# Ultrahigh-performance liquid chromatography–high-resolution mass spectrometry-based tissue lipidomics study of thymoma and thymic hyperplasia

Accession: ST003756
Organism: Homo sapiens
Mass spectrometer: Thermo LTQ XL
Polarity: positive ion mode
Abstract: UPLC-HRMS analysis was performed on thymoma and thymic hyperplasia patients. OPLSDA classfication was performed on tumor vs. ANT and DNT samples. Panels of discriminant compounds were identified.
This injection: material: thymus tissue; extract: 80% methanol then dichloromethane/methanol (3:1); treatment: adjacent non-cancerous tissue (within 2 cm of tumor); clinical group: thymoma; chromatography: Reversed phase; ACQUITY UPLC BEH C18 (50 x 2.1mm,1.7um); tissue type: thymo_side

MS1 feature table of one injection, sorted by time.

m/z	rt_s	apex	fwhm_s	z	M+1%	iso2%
628.498	64	1.8e4	7	1	32	-
689.490	64	1.5e4	6	2	85	-
454.388	64	1.4e4	6	-	-	-
422.268	64	1.4e4	5	-	-	-
184.073	64	1.0e4	26	-	-	-
172.119	64	7.1e3	4	-	-	-
306.301	64	6.2e3	12	-	-	-
115.123	65	2.2e4	14	-	-	-
540.446	65	1.9e4	7	1	35	-
584.471	65	1.9e4	6	1	27	-
382.331	65	1.7e4	20	-	-	-
645.464	65	1.5e4	6	2	68	-
876.587	65	1.4e4	5	2	55	-
667.476	65	1.3e4	6	2	129	-
854.573	65	1.1e4	8	2	100	-
667.987	65	9.4e3	5	-	-	-
653.654	65	8.4e3	9	-	-	-
413.265	65	7.1e3	16	-	-	-
535.519	66	3.3e4	4	-	-	-
269.227	66	2.9e4	5	-	-	-
496.420	66	2.0e4	8	1	27	-
623.452	66	1.7e4	5	2	50	-
832.562	66	9.9e3	7	2	84	-
601.437	66	8.2e3	7	-	-	-
855.088	66	7.2e3	8	-	-	-
579.927	66	6.7e3	7	-	-	-
411.394	67	5.0e4	6	1	18	-
511.519	67	3.4e4	4	-	-	-
351.156	67	1.4e4	10	-	-	-
568.426	68	2.4e4	8	1	52	-
452.394	68	1.8e4	9	1	29	-
273.291	68	1.5e4	6	-	-	-
597.513	68	9.1e3	6	-	-	-
356.388	68	9.0e3	7	-	-	-
810.548	68	8.3e3	8	2	113	-
551.587	68	7.7e3	4	-	-	-
372.347	68	6.1e3	6	-	-	-
393.206	68	5.9e3	6	-	-	-
462.393	69	2.2e4	6	1	24	-
326.305	69	1.5e4	6	-	-	-
584.421	69	1.3e4	8	1	45	-
639.560	69	8.1e3	6	-	-	-
564.539	70	2.0e4	4	-	-	-
564.572	70	1.5e4	10	-	-	-
283.291	70	9.9e3	8	-	-	-
567.420	70	9.8e3	10	-	-	-
398.435	70	8.7e3	6	-	-	-
283.277	70	8.4e3	9	-	-	-
283.289	70	8.3e3	9	-	-	-
1096.792	70	6.2e3	7	-	-	-
105.042	71	6.7e4	8	-	-	-
327.337	71	3.5e4	9	1	19	-
408.368	71	1.8e4	10	-	-	-
912.796	71	1.6e4	8	1	63	-
258.280	71	1.6e4	8	-	-	-
439.425	71	1.5e4	7	1	40	-
532.227	71	1.2e4	13	-	-	-
679.519	71	1.1e4	8	1	48	-
651.524	71	9.7e3	8	1	43	-
582.523	71	8.9e3	6	-	-	-
425.409	71	8.1e3	8	-	-	-
902.768	71	7.5e3	7	1	74	-
637.473	71	7.0e3	7	-	-	-
350.254	71	6.6e3	13	-	-	-
966.171	71	6.3e3	21	-	-	-
917.785	72	7.0e4	5	1	55	14
366.232	72	6.2e4	11	-	-	-
665.576	72	5.2e4	8	1	35	-
320.235	72	2.3e4	8	-	-	-
928.773	72	2.3e4	8	1	59	23
549.409	72	1.9e4	8	1	45	-
200.142	72	1.4e4	12	-	-	-
288.287	72	1.3e4	8	-	-	-
140.890	72	9.3e3	8	-	-	-
352.393	72	7.9e3	6	-	-	-
813.497	72	7.7e3	10	-	-	-
715.673	72	7.2e3	5	-	-	-
693.572	72	6.7e3	9	-	-	-
863.807	72	6.6e3	8	-	-	-
408.308	73	5.3e4	8	1	20	9
647.503	73	5.2e4	7	1	34	-
631.524	73	2.0e4	8	1	48	-
723.160	73	1.9e4	6	2	127	-
918.745	73	1.8e4	8	1	53	27
864.298	73	1.7e4	7	2	66	-
200.143	73	1.5e4	8	-	-	-
384.337	73	1.4e4	32	1	31	-
424.282	73	1.4e4	8	-	-	-
386.326	73	1.2e4	8	-	-	-
667.597	73	1.2e4	5	1	56	-
767.685	73	1.1e4	10	-	-	-
338.329	73	8.9e3	8	-	-	-
785.502	73	7.7e3	9	1	43	-
800.566	73	7.4e3	13	-	-	-
572.440	73	6.5e3	11	-	-	-
282.286	74	4.6e4	9	-	-	-
688.368	74	3.9e4	7	1	35	-
913.753	74	2.3e4	7	1	56	22
1198.025	74	2.2e4	6	1	104	-
282.270	74	2.0e4	11	-	-	-
1147.987	74	1.6e4	6	1	85	-
412.378	74	1.6e4	11	1	36	-
563.522	74	1.4e4	7	1	43	-
472.357	74	1.2e4	12	1	41	-
364.342	74	1.1e4	12	-	-	-
589.565	74	1.1e4	9	1	47	-
190.106	74	1.1e4	10	-	-	-
727.600	74	1.0e4	7	1	42	-
682.519	74	9.7e3	8	1	55	-
916.753	74	9.5e3	5	-	-	-
438.240	74	9.2e3	11	-	-	-
924.141	74	8.3e3	5	-	-	-
767.024	74	7.3e3	8	-	-	-
338.335	74	6.4e3	23	-	-	-
470.373	74	6.2e3	10	-	-	-
452.313	74	5.9e3	10	-	-	-
409.183	75	5.0e4	7	1	10	-
282.266	75	1.8e4	8	1	22	-
282.291	75	1.5e4	10	-	-	-
455.269	75	1.3e4	9	-	-	-
229.200	75	1.1e4	11	-	-	-
200.145	75	9.9e3	8	-	-	-
367.235	75	8.8e3	12	-	-	-
583.025	75	7.8e3	8	-	-	-
665.618	75	7.1e3	10	-	-	-
901.626	75	6.7e3	6	2	79	-
469.387	75	6.1e3	5	-	-	-
453.441	76	2.8e4	7	1	29	-
458.305	76	2.6e4	12	-	-	-
566.407	76	2.5e4	8	1	23	-
384.359	76	1.8e4	36	-	-	-
198.275	76	1.7e4	26	-	-	-
496.356	76	1.4e4	6	-	-	-
444.362	76	1.4e4	13	-	-	-
340.394	76	8.8e3	7	-	-	-
296.295	77	2.3e4	9	1	17	-
546.436	77	2.0e4	8	1	30	-
339.345	77	1.6e4	29	-	-	-
491.338	77	5.9e3	6	-	-	-
308.295	78	1.4e4	10	-	-	-
814.072	78	1.2e4	7	-	-	-
384.360	78	9.8e3	12	-	-	-
857.597	78	9.3e3	6	2	89	-
879.610	78	9.2e3	8	2	91	-
792.067	79	1.1e4	4	2	62	-
835.585	79	8.9e3	8	2	80	-
431.383	79	8.4e3	13	-	-	-
316.309	81	2.8e4	10	2	31	-
334.310	81	1.9e4	9	-	-	-
813.573	81	9.4e3	10	1	62	-
548.393	81	6.1e3	6	3	128	-
408.383	82	2.0e4	9	1	19	-
769.546	82	1.5e4	8	2	89	-
445.353	82	1.4e4	9	-	-	-
791.559	82	1.4e4	9	2	77	-
431.411	82	7.5e3	16	-	-	-
467.457	83	3.6e4	7	1	17	-
157.134	83	1.2e4	18	-	-	-
286.253	83	1.2e4	8	1	24	-
409.331	84	3.2e4	7	1	24	-
747.533	84	2.2e4	8	2	74	-
356.279	84	7.9e3	9	-	-	-
475.331	84	7.4e3	8	1	30	-
171.149	86	6.5e4	48	-	-	-
725.520	86	2.8e4	8	2	71	-
703.507	87	2.9e4	8	2	78	-
139.123	87	1.6e4	16	-	-	-
214.090	87	9.8e3	114	-	-	-
457.435	87	8.2e3	13	1	21	-
681.494	88	3.9e4	7	2	60	-
716.399	89	1.4e4	8	1	49	-
744.430	89	1.3e4	8	1	46	-
659.481	90	3.6e4	7	2	58	-
414.357	90	6.6e3	7	1	30	-
324.326	91	1.5e4	11	1	19	-
790.558	91	7.1e3	21	-	-	-
273.254	91	6.4e3	13	-	-	-
637.468	92	3.7e4	7	2	54	-
460.268	92	6.0e3	15	-	-	-
170.066	93	4.6e4	290	-	-	-
439.425	93	1.8e4	7	1	18	-
394.367	93	7.7e3	9	1	37	-
429.415	93	7.4e3	16	-	-	-
144.102	93	7.4e3	18	-	-	-
384.338	93	7.3e3	19	-	-	-
540.424	93	6.5e3	6	-	-	-
423.325	93	6.1e3	10	1	29	-
565.566	94	5.5e4	9	1	25	-
615.454	94	2.3e4	8	2	64	-
621.628	94	1.1e4	6	1	42	-
425.304	94	1.1e4	8	1	23	-
441.335	94	8.6e3	8	-	-	-
328.321	94	6.9e3	11	-	-	-
447.325	95	1.1e4	8	1	23	-
593.441	96	1.7e4	10	2	52	-
401.341	96	1.5e4	7	1	22	-
512.393	96	1.2e4	8	1	25	-
473.315	96	8.5e3	9	1	42	-
368.247	96	7.2e3	8	-	-	-
301.322	97	4.2e4	7	1	12	-
549.407	97	1.2e4	9	1	41	-
306.277	97	7.5e3	8	-	-	-
647.644	98	2.5e4	18	1	41	-
422.303	98	2.2e4	9	-	-	-
394.262	98	1.3e4	15	1	21	-
641.594	98	7.3e3	8	1	42	-
332.293	99	4.4e4	7	1	13	-
473.340	99	1.1e4	8	-	-	-
413.283	99	8.0e3	11	-	-	-
571.930	99	7.2e3	11	-	-	-
200.139	99	6.0e3	9	-	-	-
105.042	99	5.9e3	9	-	-	-
122.096	102	2.1e4	114	-	-	-
413.266	102	1.5e4	8	-	-	-
571.427	102	1.1e4	11	-	-	-
456.441	104	4.2e4	8	1	18	-
288.269	104	3.9e4	8	1	14	-
456.368	104	2.9e4	8	1	17	-
549.416	104	8.4e3	10	2	67	-
467.456	104	7.2e3	12	-	-	-
336.326	105	6.1e4	11	1	14	-
645.628	105	1.8e4	9	1	40	-
437.345	105	9.5e3	29	-	-	-
565.403	105	9.2e3	9	1	34	-
484.399	106	1.3e4	11	1	28	-
527.402	106	6.8e3	11	2	65	-
505.389	107	6.0e3	10	-	-	-
326.342	108	3.2e4	12	1	13	-
336.312	108	1.8e4	10	1	18	-
372.293	109	2.5e4	11	1	16	-
355.368	109	1.1e4	27	-	-	-
436.342	111	4.9e4	38	-	-	-
478.388	111	1.0e4	10	1	25	-
198.275	111	6.9e3	14	-	-	-
429.372	111	6.1e3	12	-	-	-
479.372	112	1.4e4	10	1	30	-
506.419	112	7.6e3	12	1	28	-
524.430	113	8.5e3	10	-	-	-
368.425	115	2.1e4	11	1	18	-
151.035	115	1.9e4	113	-	-	-
434.305	117	7.0e4	11	1	18	-
238.144	117	2.3e4	210	-	-	-
130.159	119	3.6e4	200	-	-	-
407.385	119	1.8e4	10	1	19	-
195.123	119	6.5e3	22	-	-	-
439.425	120	1.2e4	12	1	21	-
394.367	120	1.1e4	11	-	-	-
518.375	121	4.4e4	10	1	23	-
490.344	121	1.6e4	11	1	26	-
538.144	122	9.5e3	11	1	26	-
431.178	123	7.6e3	11	1	23	-
934.639	123	5.9e3	13	1	68	-
550.482	125	6.0e3	14	1	38	-
460.268	126	6.3e3	52	-	-	-
157.134	127	1.4e4	44	-	-	-
125.986	128	5.2e4	109	-	-	-
184.074	129	3.5e4	137	-	-	-
542.431	129	1.2e4	12	1	31	-
583.384	129	6.9e3	12	-	-	-
435.346	132	7.9e3	11	-	-	-
495.487	133	8.1e3	11	-	-	-
231.971	133	6.1e3	81	-	-	-
340.357	135	8.2e3	13	-	-	-
109.076	136	8.6e3	137	-	-	-
134.987	136	7.9e3	19	-	-	-
371.399	136	6.7e3	12	-	-	-
103.123	139	3.7e4	53	-	-	-
410.318	143	3.2e4	12	1	19	-
126.055	143	6.5e3	104	-	-	-
516.425	147	9.2e3	12	1	38	-
457.436	148	1.3e4	32	-	-	-
130.086	148	9.0e3	10	-	-	-
324.217	148	6.0e3	34	-	-	-
464.372	149	1.5e4	17	1	29	-
265.008	149	1.2e4	145	-	-	-
110.060	149	6.4e3	19	-	-	-
142.026	150	2.4e4	162	-	-	-
384.356	152	9.1e3	26	-	-	-
102.126	152	8.9e3	7	-	-	-
384.334	152	8.3e3	8	-	-	-
429.395	152	7.2e3	12	-	-	-
488.393	154	6.5e3	21	1	23	-
475.356	154	6.0e3	12	-	-	-
419.315	155	1.9e4	12	-	-	-
352.357	155	1.3e4	13	-	-	-
366.323	155	6.9e3	13	-	-	-
198.275	155	6.8e3	7	-	-	-
647.643	156	6.1e3	15	1	58	-
649.661	157	7.2e4	11	1	28	5
340.321	157	1.3e4	13	-	-	-
422.294	157	1.2e4	13	1	20	-
360.323	157	1.0e4	11	1	21	-
312.326	158	2.6e4	13	1	16	-
514.367	159	6.3e3	16	-	-	-
484.472	160	2.4e4	18	-	-	-
198.276	161	7.7e3	13	-	-	-
407.351	162	6.9e3	14	1	28	-
384.335	163	8.5e3	34	-	-	-
283.019	164	6.1e3	26	-	-	-
171.992	169	9.8e3	92	-	-	-
671.470	171	6.7e3	17	-	-	-
550.392	172	3.5e4	13	1	20	-
383.400	172	3.3e4	24	-	-	-
642.435	172	1.7e4	12	1	34	-
100.112	172	6.6e3	112	-	-	-
670.467	174	1.8e4	15	-	-	-
429.395	175	6.5e3	16	-	-	-
144.102	176	7.4e3	11	-	-	-
198.273	176	6.9e3	18	-	-	-
354.373	181	2.4e4	18	-	-	-
340.358	182	5.0e4	14	1	15	-
493.348	182	9.3e3	11	1	23	-
433.366	183	6.4e3	15	-	-	-
415.357	184	1.4e4	12	1	29	-
434.375	185	1.6e4	15	-	-	-
429.391	188	6.3e3	19	-	-	-
114.066	192	5.5e4	116	-	-	-
184.170	193	2.0e4	263	-	-	-
462.393	193	1.8e4	14	1	22	-
139.123	193	1.6e4	51	-	-	-
417.336	193	8.0e3	14	1	26	-
570.441	193	7.1e3	16	1	40	-
600.479	194	6.9e3	15	-	-	-
467.456	198	1.4e4	13	1	28	-
422.398	198	6.4e3	15	1	45	-
429.419	205	7.4e3	31	-	-	-
429.395	206	6.2e3	15	1	34	-
187.126	209	1.7e4	123	-	-	-
368.388	211	7.6e3	36	1	29	-
384.336	214	9.0e3	16	-	-	-
452.384	215	7.5e3	127	-	-	-
198.275	215	6.9e3	31	-	-	-
225.149	218	5.9e3	101	-	-	-
698.499	219	6.2e4	14	1	34	7
670.468	219	4.0e4	15	1	37	-
125.107	220	2.9e4	205	-	-	-
429.396	221	1.0e4	10	-	-	-
745.520	223	6.4e3	15	1	51	-
442.353	226	1.3e4	14	-	-	-
429.418	226	8.7e3	26	-	-	-
104.070	227	9.3e3	172	-	-	-
450.429	229	6.4e3	11	1	27	-
448.391	230	6.5e4	10	1	15	-
492.440	230	2.1e4	15	-	-	-
469.364	230	6.6e3	14	-	-	-
451.378	235	1.5e4	13	-	-	-
384.332	235	7.5e3	14	-	-	-
453.333	235	6.3e3	14	-	-	-
556.529	237	1.4e4	13	-	-	-
447.382	237	8.4e3	17	-	-	-
384.338	240	1.1e4	14	1	40	-
429.394	240	1.0e4	8	-	-	-
445.368	242	6.1e4	11	1	13	-
171.149	245	7.2e4	125	-	-	-
338.331	245	6.7e3	5	-	-	-
384.336	246	8.8e3	31	-	-	-
368.352	247	2.0e4	13	-	-	-
438.502	248	1.8e4	12	1	23	-
382.405	249	3.0e4	12	1	19	-
437.345	250	9.0e3	116	-	-	-
429.422	251	6.2e3	20	-	-	-
200.139	251	6.0e3	38	-	-	-
358.368	257	2.6e4	199	-	-	-
485.466	257	6.2e3	100	-	-	-
538.518	258	1.3e4	14	-	-	-
429.418	258	1.1e4	19	1	25	-
457.436	259	3.6e4	99	1	21	-
171.149	264	7.2e4	33	-	-	-
368.425	264	8.1e3	80	-	-	-
670.467	265	1.2e4	11	1	52	-
386.348	265	8.8e3	12	-	-	-
429.391	265	8.8e3	21	1	29	-
198.271	265	8.0e3	24	-	-	-
805.555	265	6.0e3	14	1	26	-
722.680	266	7.9e3	14	1	54	-
102.126	266	6.7e3	7	-	-	-
338.332	266	6.6e3	7	-	-	-
698.498	267	1.5e4	14	1	36	12
537.354	271	1.5e4	12	1	27	-
521.380	272	2.0e4	13	-	-	-
402.349	273	1.1e4	11	1	32	-
780.554	276	4.9e4	18	-	-	-
854.568	276	1.1e4	13	1	55	-
876.558	276	8.1e3	15	1	37	-
447.382	278	7.1e3	14	-	-	-
384.356	283	1.5e4	61	-	-	-
429.396	283	1.1e4	14	-	-	-
429.393	283	1.1e4	31	-	-	-
385.340	283	6.3e3	7	-	-	-
332.331	284	1.2e4	274	-	-	-
384.339	284	8.8e3	8	-	-	-
678.506	284	5.9e3	15	1	47	-
445.367	285	4.1e4	16	1	24	-
429.384	286	5.9e3	16	-	-	-
396.420	287	3.6e4	15	1	17	-
436.342	289	4.6e4	138	-	-	-
431.411	289	2.6e4	77	-	-	-
218.139	292	6.3e3	39	-	-	-
200.143	292	6.2e3	5	-	-	-
182.165	294	1.1e4	144	-	-	-
